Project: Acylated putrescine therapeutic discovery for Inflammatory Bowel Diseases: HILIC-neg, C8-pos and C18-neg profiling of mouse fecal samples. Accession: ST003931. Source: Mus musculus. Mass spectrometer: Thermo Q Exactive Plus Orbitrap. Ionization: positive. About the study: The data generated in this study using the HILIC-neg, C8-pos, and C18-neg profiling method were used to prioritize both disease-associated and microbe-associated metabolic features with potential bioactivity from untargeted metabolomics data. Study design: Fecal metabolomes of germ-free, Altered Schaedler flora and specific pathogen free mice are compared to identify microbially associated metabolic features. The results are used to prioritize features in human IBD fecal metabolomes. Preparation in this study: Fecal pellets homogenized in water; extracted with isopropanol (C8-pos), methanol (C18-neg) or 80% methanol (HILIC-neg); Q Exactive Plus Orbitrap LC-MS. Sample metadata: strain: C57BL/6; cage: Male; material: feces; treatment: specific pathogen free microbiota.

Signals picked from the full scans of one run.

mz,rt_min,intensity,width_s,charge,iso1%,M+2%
317.305,5.84,6.5e5,6,-,-,-
770.576,5.84,1.9e6,6,-,-,-
250.261,5.84,1.7e6,6,-,-,-
768.577,5.84,9.9e5,6,-,-,-
468.344,5.84,9.6e5,3,-,-,-
738.101,5.85,8.4e5,2,-,-,-
558.446,5.86,1.9e6,2,-,-,-
708.600,5.86,6.2e5,3,-,-,-
1037.826,5.86,2.1e6,5,1,72,-
741.091,5.86,6.0e5,2,-,-,-
522.400,5.86,1.1e6,3,-,-,-
818.566,5.86,1.1e6,4,-,-,-
547.061,5.86,9.6e5,3,-,-,-
399.327,5.87,5.6e5,8,-,-,-
360.337,5.87,1.1e6,2,-,-,-
269.275,5.87,1.1e6,3,-,-,-
745.645,5.88,8.0e5,6,-,-,-
562.406,5.88,7.4e5,2,-,-,-
801.575,5.88,1.9e6,4,1,61,-
443.268,5.88,1.9e6,6,-,-,-
350.305,5.89,9.6e5,5,-,-,-
359.358,5.89,8.9e5,1,-,-,-
812.077,5.89,7.2e5,1,-,-,-
369.429,5.89,6.1e5,2,-,-,-
790.063,5.89,6.0e5,3,-,-,-
261.221,5.90,7.1e5,4,-,-,-
404.344,5.90,5.3e5,3,-,-,-
359.411,5.90,3.5e5,2,-,-,-
745.536,5.90,7.1e5,4,-,-,-
767.549,5.90,6.9e5,3,-,-,-
518.045,5.90,4.6e5,3,-,-,-
358.331,5.90,4.4e5,3,-,-,-
723.522,5.91,5.7e5,5,2,79,-
330.336,5.91,3.9e5,37,-,-,-
741.516,5.91,1.1e6,2,1,50,-
457.283,5.91,8.6e5,9,-,-,-
782.666,5.91,5.5e5,4,-,-,-
747.505,5.91,4.9e5,2,-,-,-
595.742,5.91,3.6e5,2,-,-,-
420.348,5.91,3.6e5,3,-,-,-
368.425,5.92,1.9e6,4,-,-,-
396.347,5.92,1.4e6,5,1,32,-
421.368,5.92,1.1e6,7,-,-,-
665.499,5.92,8.1e5,8,1,48,-
444.271,5.92,5.5e5,3,-,-,-
532.720,5.92,5.1e5,2,-,-,-
626.095,5.92,4.6e5,2,-,-,-
789.561,5.92,4.6e5,3,-,-,-
768.050,5.92,4.3e5,1,-,-,-
386.315,5.92,4.2e5,1,-,-,-
656.530,5.92,3.8e5,3,-,-,-
508.346,5.92,7.0e5,5,-,-,-
385.331,5.92,6.0e5,5,-,-,-
601.103,5.92,4.4e5,6,-,-,-
833.588,5.92,3.7e5,2,-,-,-
750.600,5.92,3.5e5,2,-,-,-
756.651,5.93,1.3e6,5,1,48,-
630.455,5.93,6.1e5,2,-,-,-
392.364,5.93,4.5e5,3,-,-,-
811.574,5.93,4.4e5,3,-,-,-
406.297,5.93,4.3e5,5,-,-,-
615.778,5.93,4.0e5,2,-,-,-
601.752,5.93,3.7e5,2,-,-,-
449.284,5.93,1.4e6,5,1,23,-
766.604,5.93,5.7e5,4,-,-,-
381.264,5.93,3.7e5,3,-,-,-
417.356,5.94,9.8e5,11,-,-,-
513.302,5.94,5.3e5,3,-,-,-
503.035,5.94,3.8e5,2,-,-,-
407.293,5.95,1.1e6,6,-,-,-
666.000,5.95,6.9e5,4,-,-,-
511.255,5.95,4.7e5,5,-,-,-
594.413,5.95,4.4e5,4,-,-,-
357.300,5.95,3.6e5,5,-,-,-
421.309,5.95,4.3e5,7,1,34,-
450.394,5.96,7.2e5,5,-,-,-
612.504,5.96,4.2e5,4,1,45,-
312.289,5.96,3.5e5,3,-,-,-
568.478,5.97,4.5e5,4,-,-,-
464.409,5.98,7.9e5,4,1,37,-
595.383,5.98,6.9e5,8,-,-,-
711.574,5.98,6.7e5,7,1,47,-
524.452,5.98,4.8e5,3,1,28,-
909.549,5.98,4.1e5,4,2,106,-
455.349,5.98,2.0e6,4,1,28,-
432.359,5.98,4.9e5,6,-,-,-
436.400,5.98,4.4e5,4,-,-,-
813.657,5.98,4.0e5,5,1,50,-
480.426,5.99,4.7e5,4,-,-,-
616.092,5.99,4.2e5,7,3,94,-
594.380,5.99,2.1e6,7,-,-,-
630.767,5.99,3.9e5,8,3,85,-
610.435,6.00,5.3e5,6,3,95,-
596.094,6.01,5.4e5,7,-,-,-
351.289,6.02,7.0e5,4,1,28,-
461.362,6.03,3.8e5,5,1,27,-
433.367,6.03,4.5e5,6,1,33,-
449.337,6.04,1.2e6,5,1,30,-
771.574,6.04,1.1e6,4,1,52,14
279.159,6.04,8.1e5,5,1,18,-
